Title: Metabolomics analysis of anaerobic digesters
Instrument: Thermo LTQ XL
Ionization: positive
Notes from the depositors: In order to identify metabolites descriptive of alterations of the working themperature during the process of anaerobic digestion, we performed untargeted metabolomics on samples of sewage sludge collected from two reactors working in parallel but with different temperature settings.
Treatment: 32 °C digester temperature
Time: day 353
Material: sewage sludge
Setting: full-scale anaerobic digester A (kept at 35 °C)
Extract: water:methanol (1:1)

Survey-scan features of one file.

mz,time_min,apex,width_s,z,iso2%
181.027,2.86,1.8e4,39,-,-
79.989,2.88,2.9e5,5,1,5
60.044,2.90,2.5e5,7,-,-
145.097,2.90,1.0e5,25,-,-
128.070,2.90,2.6e4,27,-,-
253.106,2.90,1.4e4,13,-,-
148.096,2.94,8.9e4,34,-,-
96.921,2.94,1.0e4,23,-,-
88.075,2.96,2.1e5,14,-,-
268.108,2.96,1.7e4,12,-,-
79.989,2.97,3.7e5,5,-,-
60.044,2.97,2.8e5,6,1,-
268.110,2.99,2.3e4,27,-,-
59.060,3.00,2.0e5,4,-,-
268.096,3.00,1.8e4,19,-,-
397.294,3.00,9.3e3,40,-,-
286.120,3.00,7.6e3,14,-,-
83.060,3.02,2.5e4,24,-,-
269.100,3.02,2.1e4,30,-,-
144.982,3.03,7.7e4,66,-,-
404.142,3.03,8.3e3,34,-,-
79.989,3.05,3.7e5,7,-,-
136.061,3.05,3.6e5,6,-,-
88.075,3.06,2.3e5,7,1,-
273.084,3.06,1.9e4,13,-,-
118.086,3.06,1.0e4,13,-,-
159.043,3.08,7.2e4,19,-,-
199.180,3.10,1.1e4,26,-,-
130.086,3.10,1.0e4,28,-,-
157.993,3.10,1.0e4,32,-,-
286.108,3.11,8.0e3,19,-,-
268.097,3.16,1.9e4,9,-,-
88.075,3.17,2.1e5,7,-,-
179.972,3.17,1.2e4,7,-,-
175.001,3.19,1.8e4,40,-,-
224.114,3.19,9.2e3,30,-,-
114.091,3.19,8.4e3,12,-,-
137.064,3.20,1.0e4,15,-,-
69.044,3.22,1.6e5,7,-,-
137.043,3.22,3.3e4,14,-,-
64.015,3.25,1.2e5,7,-,-
88.075,3.28,2.1e5,7,-,-
69.044,3.28,1.5e5,4,1,-
268.097,3.28,1.8e4,14,-,-
166.974,3.28,8.6e3,12,-,-
60.044,3.30,2.8e5,5,-,-
96.921,3.30,8.6e3,11,-,-
138.042,3.31,2.0e4,41,-,-
59.060,3.33,2.2e5,5,-,-
272.100,3.33,1.7e4,21,-,-
139.049,3.33,1.4e4,29,-,-
80.947,3.33,8.1e3,23,-,-
60.044,3.34,3.1e5,14,-,-
69.044,3.34,1.8e5,5,-,-
287.116,3.36,4.9e4,43,-,-
138.049,3.37,9.9e4,58,-,-
60.044,3.39,3.1e5,3,-,-
64.015,3.39,2.3e5,10,-,-
59.060,3.39,1.9e5,3,-,-
142.016,3.41,5.2e4,137,-,-
83.060,3.41,2.6e4,32,-,-
159.043,3.42,7.4e4,21,-,-
217.154,3.42,9.4e3,27,-,-
231.170,3.44,1.9e4,41,-,-
88.075,3.45,2.3e5,8,-,-
118.086,3.45,1.3e4,17,-,-
258.242,3.47,9.4e3,62,-,-
256.175,3.47,9.1e3,6,-,-
195.122,3.48,5.3e4,4,-,-
151.096,3.48,1.5e4,7,-,-
212.149,3.48,1.2e4,4,-,-
272.258,3.48,9.6e3,35,-,-
168.122,3.48,9.5e3,6,-,-
302.305,3.53,2.2e4,80,-,-
268.098,3.55,9.4e3,35,-,-
60.044,3.56,3.0e5,4,-,-
162.946,3.56,1.1e4,7,-,-
345.231,3.56,1.0e4,27,-,-
64.015,3.58,1.6e5,8,-,-
253.093,3.58,6.1e4,47,-,-
124.086,3.58,1.2e4,21,-,-
59.060,3.64,1.8e5,4,-,-
177.043,3.67,1.3e4,7,-,-
137.064,3.69,1.7e4,14,-,-
137.049,3.70,1.7e4,7,-,-
59.060,3.72,1.6e5,7,-,-
163.016,3.72,2.1e4,42,-,-
88.075,3.76,2.6e5,10,1,-
291.048,3.76,1.9e4,55,-,-
350.326,3.76,8.1e3,17,-,-
111.066,3.78,2.3e4,51,-,-
327.201,3.78,1.4e4,21,-,-
60.044,3.79,3.1e5,17,-,-
64.015,3.79,2.6e5,12,-,-
69.044,3.79,2.0e5,15,-,-
207.043,3.79,9.6e3,43,-,-
391.284,3.79,9.6e3,77,-,-
83.060,3.81,3.4e4,36,-,-
377.145,3.81,3.2e4,48,-,-
286.118,3.81,1.3e4,6,-,-
